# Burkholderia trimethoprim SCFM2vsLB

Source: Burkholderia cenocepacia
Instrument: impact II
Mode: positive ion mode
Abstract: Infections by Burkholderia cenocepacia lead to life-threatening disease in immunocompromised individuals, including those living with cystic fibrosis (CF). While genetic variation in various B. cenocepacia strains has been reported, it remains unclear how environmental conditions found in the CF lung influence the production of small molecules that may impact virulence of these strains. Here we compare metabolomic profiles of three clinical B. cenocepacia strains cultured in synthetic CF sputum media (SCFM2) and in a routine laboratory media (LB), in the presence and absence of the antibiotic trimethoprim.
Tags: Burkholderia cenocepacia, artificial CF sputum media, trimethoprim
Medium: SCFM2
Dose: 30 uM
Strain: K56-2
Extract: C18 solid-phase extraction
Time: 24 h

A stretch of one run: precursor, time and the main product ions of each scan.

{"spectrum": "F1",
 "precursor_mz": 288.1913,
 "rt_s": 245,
 "mz_values": [84.080,123.067,171.113,230.116,245.104,261.099],
 "intensity_values": [32.1,65.4,17.5,49.7,53.5,100.0]}

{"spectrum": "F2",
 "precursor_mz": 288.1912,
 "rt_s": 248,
 "mz_values": [72.080,110.059,123.066,143.119,171.113,230.116,245.103,261.099],
 "intensity_values": [10.9,15.1,60.6,21.2,20.9,41.3,41.2,100.0]}

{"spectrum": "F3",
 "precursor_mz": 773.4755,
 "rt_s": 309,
 "mz_values": [72.080,144.080,159.092,171.149,185.092,199.144,203.139,217.155,228.135,256.129,301.155,316.223,318.181,369.213,440.250,458.260,773.475],
 "intensity_values": [17.6,4.0,8.7,100.0,15.5,96.8,16.8,38.4,28.4,85.5,19.2,88.2,17.7,35.7,5.8,65.5,28.9]}

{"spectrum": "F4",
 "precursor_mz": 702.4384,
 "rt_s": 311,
 "mz_values": [72.081,159.092,171.149,199.144,217.155,256.129,316.223,318.181,387.223,702.437],
 "intensity_values": [12.9,13.2,70.4,59.7,30.4,8.5,100.0,25.3,13.4,9.3]}

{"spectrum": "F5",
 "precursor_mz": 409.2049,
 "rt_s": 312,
 "mz_values": [70.065,225.085,296.122,409.205],
 "intensity_values": [2.5,30.1,35.2,100.0]}

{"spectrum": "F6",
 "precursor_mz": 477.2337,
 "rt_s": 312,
 "mz_values": [185.092,296.121,409.205],
 "intensity_values": [9.0,76.4,100.0]}

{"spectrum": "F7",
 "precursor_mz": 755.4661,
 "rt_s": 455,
 "mz_values": [72.080,171.113,185.092,228.135,256.129,341.219,369.214,440.250,539.319,638.387,755.464],
 "intensity_values": [3.5,4.9,9.2,17.9,100.0,3.8,57.3,21.9,17.3,21.0,13.0]}

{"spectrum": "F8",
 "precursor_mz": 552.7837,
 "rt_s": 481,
 "mz_values": [84.044,115.087,130.065,147.077,159.092,170.060,210.160,211.144,217.133,228.171,244.094,256.145,261.120,284.140,375.240,447.200,544.271,552.784],
 "intensity_values": [15.9,24.9,30.9,31.0,51.7,8.8,6.4,6.8,9.1,5.5,9.5,25.6,10.3,24.5,10.5,6.7,12.3,100.0]}

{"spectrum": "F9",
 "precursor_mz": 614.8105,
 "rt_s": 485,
 "mz_values": [84.045,120.081,136.076,182.081,217.132,256.145,284.140,301.155,318.182,375.241,614.810],
 "intensity_values": [9.2,33.8,19.8,18.2,7.2,9.1,12.6,10.4,6.0,5.5,100.0]}

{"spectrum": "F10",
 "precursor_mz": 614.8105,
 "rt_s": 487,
 "mz_values": [84.044,120.081,136.076,159.092,182.081,199.144,217.133,256.146,261.160,284.140,292.129,310.138,375.239,606.296,614.811],
 "intensity_values": [12.7,40.4,20.9,14.4,22.0,9.4,7.3,13.6,5.9,20.7,8.9,4.2,7.5,6.9,100.0]}

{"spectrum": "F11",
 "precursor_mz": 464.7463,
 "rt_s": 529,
 "mz_values": [74.060,110.071,179.093,280.227,298.238,329.133,357.129,456.236,464.746],
 "intensity_values": [20.0,15.6,3.9,5.8,3.8,7.3,4.5,3.6,100.0]}

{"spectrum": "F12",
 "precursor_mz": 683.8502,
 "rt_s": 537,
 "mz_values": [84.044,115.087,120.081,130.065,136.076,159.092,165.055,182.082,214.156,243.109,247.109,256.145,261.160,284.140,292.130,310.140,327.240,683.850],
 "intensity_values": [6.4,41.3,4.2,15.3,12.9,16.8,5.4,11.7,24.0,5.2,4.8,11.0,5.4,17.1,11.9,5.4,8.9,100.0]}

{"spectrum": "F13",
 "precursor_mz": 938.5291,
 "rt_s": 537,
 "mz_values": [110.072,266.125,353.156,426.211,622.396,938.529],
 "intensity_values": [26.4,10.2,7.2,10.1,4.6,100.0]}

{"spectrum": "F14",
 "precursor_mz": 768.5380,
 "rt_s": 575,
 "mz_values": [376.259,393.286,395.233,398.242,404.239,582.858],
 "intensity_values": [40.9,14.6,9.0,100.0,4.5,6.9]}

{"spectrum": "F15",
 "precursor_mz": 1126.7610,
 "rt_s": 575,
 "mz_values": [376.260,377.263,394.270,751.510],
 "intensity_values": [100.0,21.3,2.6,21.8]}

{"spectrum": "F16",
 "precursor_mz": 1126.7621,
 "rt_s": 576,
 "mz_values": [376.260,377.264,394.271,751.510],
 "intensity_values": [100.0,22.1,2.6,16.4]}

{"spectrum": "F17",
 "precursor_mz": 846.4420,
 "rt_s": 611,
 "mz_values": [119.086,135.081,147.066,281.139,415.211,432.238,434.184,437.193],
 "intensity_values": [60.3,22.4,4.1,6.4,35.0,15.6,4.4,100.0]}

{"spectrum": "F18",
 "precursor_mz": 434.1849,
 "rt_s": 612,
 "mz_values": [119.086,135.081,281.140,415.211],
 "intensity_values": [100.0,40.4,8.2,13.5]}

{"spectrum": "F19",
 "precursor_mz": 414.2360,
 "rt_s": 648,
 "mz_values": [91.054,119.085,396.225,414.236],
 "intensity_values": [2.3,63.0,19.6,100.0]}

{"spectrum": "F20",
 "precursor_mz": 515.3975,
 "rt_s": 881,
 "mz_values": [71.085,85.101,112.028,131.002,203.130,223.049,231.143,240.148,295.195,313.206,350.258,387.242,515.396],
 "intensity_values": [3.7,6.2,36.0,15.1,2.3,28.1,43.3,5.3,17.8,14.1,100.0,20.0,36.3]}

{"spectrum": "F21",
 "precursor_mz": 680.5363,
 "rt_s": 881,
 "mz_values": [231.143,350.258,353.266,387.242,515.396],
 "intensity_values": [9.8,55.2,100.0,2.0,24.2]}

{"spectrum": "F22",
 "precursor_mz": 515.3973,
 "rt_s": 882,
 "mz_values": [71.086,85.101,112.028,121.034,131.002,194.125,223.049,231.144,240.148,295.194,313.206,331.216,350.258,387.243,515.396],
 "intensity_values": [4.0,7.9,31.1,2.6,16.3,2.9,26.5,47.9,5.2,20.8,14.9,9.7,100.0,22.4,34.4]}

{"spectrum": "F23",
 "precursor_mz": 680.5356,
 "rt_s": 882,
 "mz_values": [231.143,350.258,353.266,387.242,515.395],
 "intensity_values": [9.3,57.4,100.0,2.0,23.7]}

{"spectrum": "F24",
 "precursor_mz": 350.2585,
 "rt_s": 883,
 "mz_values": [81.070,95.086,112.028,131.002,295.195,313.205,331.216,350.258],
 "intensity_values": [7.6,9.9,26.8,84.8,43.8,42.5,25.3,100.0]}

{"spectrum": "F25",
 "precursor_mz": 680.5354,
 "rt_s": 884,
 "mz_values": [231.143,350.258,353.266,387.241,515.395],
 "intensity_values": [10.3,57.1,100.0,2.1,23.6]}

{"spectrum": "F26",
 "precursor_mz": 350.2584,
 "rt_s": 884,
 "mz_values": [95.086,112.028,131.002,223.049,295.195,313.205,331.216,350.257],
 "intensity_values": [10.9,44.6,100.0,19.4,65.7,60.2,35.1,100.0]}

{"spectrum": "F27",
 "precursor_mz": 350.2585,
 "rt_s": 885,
 "mz_values": [71.086,112.029,131.002,295.195,313.206,350.259],
 "intensity_values": [8.2,40.7,100.0,61.3,50.7,89.0]}

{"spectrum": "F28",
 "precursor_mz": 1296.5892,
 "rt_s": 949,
 "mz_values": [637.305,659.286,660.290,974.935,977.936,1293.584,1294.094,1294.588,1296.586],
 "intensity_values": [5.2,100.0,36.7,2.8,13.0,7.8,6.5,4.7,42.1]}

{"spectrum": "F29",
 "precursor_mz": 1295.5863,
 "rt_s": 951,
 "mz_values": [637.305,659.286,660.290,975.451,977.938,1293.595,1295.582],
 "intensity_values": [9.3,100.0,33.0,4.1,17.3,8.5,48.8]}

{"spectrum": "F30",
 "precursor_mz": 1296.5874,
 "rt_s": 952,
 "mz_values": [637.304,659.286,660.290,977.937,1296.587],
 "intensity_values": [5.2,100.0,35.0,20.6,47.1]}

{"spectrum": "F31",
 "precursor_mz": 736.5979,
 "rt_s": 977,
 "mz_values": [245.159,378.290,381.298,557.442],
 "intensity_values": [4.2,36.0,100.0,16.3]}

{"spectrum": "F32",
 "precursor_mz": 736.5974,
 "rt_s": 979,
 "mz_values": [245.160,378.290,381.298,557.442],
 "intensity_values": [4.6,39.7,100.0,16.5]}

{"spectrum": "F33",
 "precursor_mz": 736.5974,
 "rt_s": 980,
 "mz_values": [245.160,378.290,381.298,557.442],
 "intensity_values": [5.0,44.7,100.0,20.6]}

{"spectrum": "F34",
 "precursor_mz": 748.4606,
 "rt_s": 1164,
 "mz_values": [119.086,133.065,731.436],
 "intensity_values": [100.0,4.6,20.7]}

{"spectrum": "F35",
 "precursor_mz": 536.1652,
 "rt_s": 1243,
 "mz_values": [73.047,147.066,149.045,221.085,225.043,265.020,281.052,299.063,326.966,341.018,344.978,415.037,503.108,519.139,536.166],
 "intensity_values": [29.8,47.8,42.7,15.0,8.5,4.0,100.0,69.8,14.9,7.7,10.1,9.1,32.2,19.7,16.5]}

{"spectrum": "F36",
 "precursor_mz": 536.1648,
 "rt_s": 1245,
 "mz_values": [73.047,147.066,149.045,167.056,221.085,223.065,225.043,265.021,281.052,299.062,326.967,341.017,344.978,359.028,415.037,503.107,519.138,536.165],
 "intensity_values": [31.0,49.4,41.1,8.1,13.4,6.3,8.8,5.8,100.0,66.8,13.7,5.4,11.2,5.5,9.5,27.0,16.1,14.2]}

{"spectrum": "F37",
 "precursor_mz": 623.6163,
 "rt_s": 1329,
 "mz_values": [252.269,264.268,282.280,604.601,622.025],
 "intensity_values": [10.4,100.0,18.5,36.5,4.5]}

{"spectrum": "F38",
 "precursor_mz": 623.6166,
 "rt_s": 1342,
 "mz_values": [252.268,264.268,604.602,622.027],
 "intensity_values": [10.3,100.0,29.6,5.0]}

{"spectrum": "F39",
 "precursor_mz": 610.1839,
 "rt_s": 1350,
 "mz_values": [73.047,147.066,149.045,167.056,221.085,239.095,266.999,281.052,285.011,299.062,326.966,355.070,371.102,400.985,415.037,418.997,577.126,610.184],
 "intensity_values": [83.9,44.3,35.4,5.8,68.0,35.8,59.0,46.5,44.2,35.4,7.3,100.0,4.2,18.6,5.2,7.4,6.0,70.8]}
